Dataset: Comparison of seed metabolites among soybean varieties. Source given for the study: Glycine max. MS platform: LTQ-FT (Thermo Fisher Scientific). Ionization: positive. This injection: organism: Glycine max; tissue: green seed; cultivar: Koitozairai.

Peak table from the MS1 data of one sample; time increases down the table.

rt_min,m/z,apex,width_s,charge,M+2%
38.82,532.348,1.6e4,13,1,-
38.82,761.449,7.1e3,16,1,-
38.91,235.180,1.8e4,65,1,-
39.34,738.507,2.7e4,194,1,-
39.34,235.181,1.5e4,10,-,-
39.90,235.180,1.7e4,37,-,-
40.08,709.481,9.6e3,502,-,-
40.16,380.032,9.8e3,31,-,-
40.48,235.180,1.7e4,29,-,-
40.65,573.303,1.4e4,20,1,-
40.65,555.293,1.0e4,20,1,-
40.77,380.032,1.1e4,49,-,-
40.81,235.180,1.7e4,34,1,-
40.85,534.364,2.0e4,13,-,-
40.85,517.337,1.4e4,13,1,-
40.85,499.327,1.3e4,15,1,-
40.95,520.340,3.6e5,20,1,3
40.95,1039.672,2.4e4,16,1,17
40.95,454.293,2.2e4,18,1,-
40.95,260.167,1.5e4,16,2,-
40.95,260.170,1.1e4,18,-,-
40.95,260.172,9.3e3,8,2,-
40.98,520.322,4.4e4,20,1,4
41.02,260.166,1.6e4,18,2,-
41.26,380.032,1.0e4,97,-,-
41.43,235.180,1.8e4,31,-,-
42.09,235.180,1.8e4,58,-,-
42.26,520.340,1.2e5,24,1,3
42.26,520.322,1.6e4,24,1,-
42.83,235.180,1.8e4,41,-,-
42.96,736.492,3.7e4,108,-,-
42.96,235.181,1.7e4,10,1,-
43.17,235.180,1.5e4,19,-,-
43.21,737.495,1.4e4,100,-,-
43.44,674.439,7.6e3,40,-,-
43.52,1118.723,3.1e4,824,-,-
43.56,954.616,1.7e4,69,-,-
43.56,938.593,7.1e3,57,-,-
43.60,613.496,8.0e3,67,1,53
43.63,613.483,6.4e4,67,1,7
43.63,780.554,7.1e3,171,1,-
43.67,775.536,2.7e4,64,1,-
43.67,1119.726,1.9e4,796,-,-
43.67,380.032,1.2e4,95,-,-
43.67,937.589,1.2e4,62,-,-
43.75,955.619,1.0e4,67,-,-
43.87,235.180,1.7e4,50,-,-
44.11,338.342,1.0e4,38,-,-
44.24,338.342,1.2e4,10,-,-
44.36,235.181,1.8e4,10,-,-
44.50,380.032,1.1e4,18,-,-
44.50,583.415,7.8e3,42,-,-
44.63,235.180,1.8e4,66,-,-
45.44,235.181,1.7e4,11,-,-
45.66,235.181,1.6e4,13,-,-
45.80,235.180,1.8e4,24,-,-
46.02,778.538,3.3e4,219,1,-
46.24,380.032,1.3e4,59,-,-
46.33,235.180,1.9e4,34,1,-
46.50,380.032,1.1e4,42,1,13
46.85,235.180,1.9e4,39,1,-
46.98,712.536,8.1e3,34,1,-
47.34,235.180,2.0e4,29,1,-
47.77,391.284,2.7e4,41,1,-
47.94,235.181,1.9e4,10,-,-
47.94,378.035,1.8e4,573,-,-
48.11,235.181,1.9e4,13,1,-
48.20,1139.654,2.8e4,318,1,25
48.20,235.180,2.4e4,29,1,-
48.24,380.032,1.2e4,102,1,-
48.29,740.523,1.8e4,168,1,13
49.13,235.180,2.0e4,63,1,-
49.22,235.181,1.7e4,12,1,-
49.22,380.032,1.2e4,38,-,-
49.59,235.180,2.1e4,40,-,-
50.18,235.180,1.8e4,43,1,-
51.17,1132.742,1.2e4,560,-,-
51.30,235.180,2.0e4,65,-,-
51.30,716.523,1.1e4,180,-,-
51.30,1133.745,9.2e3,414,-,-
51.35,794.579,9.1e3,38,1,17
51.35,756.555,8.2e3,146,1,-
51.66,380.032,1.3e4,73,-,-
51.89,235.180,1.8e4,19,-,-
51.89,615.499,9.9e3,57,1,12
52.20,235.180,1.9e4,19,-,-
52.29,380.032,1.3e4,29,-,-
52.59,235.181,1.9e4,10,-,-
52.72,376.038,2.3e4,1498,-,-
52.85,378.035,2.0e4,514,-,-
53.11,235.181,1.9e4,11,-,-
53.20,380.032,1.3e4,55,-,-
53.25,235.180,2.3e4,73,-,-
53.68,235.180,2.1e4,59,1,-
53.82,380.032,1.3e4,34,-,-
54.07,282.279,3.4e4,19,1,-
54.07,1124.680,2.0e4,172,1,-
54.11,380.032,1.2e4,49,-,-
54.15,1123.708,7.7e3,27,-,-
54.18,235.181,1.8e4,10,-,-
54.62,235.180,1.9e4,40,-,-
54.71,714.552,1.6e4,41,1,19
54.94,613.483,2.9e4,35,1,6
54.94,792.563,9.8e3,46,1,23
54.98,775.536,7.5e3,41,-,-
55.08,1132.741,2.0e4,137,1,34
55.17,380.032,1.1e4,27,-,-
55.58,380.032,1.1e4,44,-,-
55.67,235.181,1.7e4,11,1,-
55.85,235.180,2.0e4,75,-,-
55.85,1123.705,1.0e4,55,1,-
56.13,235.181,1.9e4,11,1,-
56.22,1123.676,3.2e4,97,-,-
56.22,380.032,1.2e4,36,-,-
56.46,871.574,8.7e3,64,1,23
56.59,714.552,1.4e4,19,1,11
56.64,1139.654,3.9e4,83,1,29
56.82,775.541,1.1e4,14,-,-
56.82,969.424,1.1e4,14,2,-
56.82,776.542,8.9e3,14,-,-
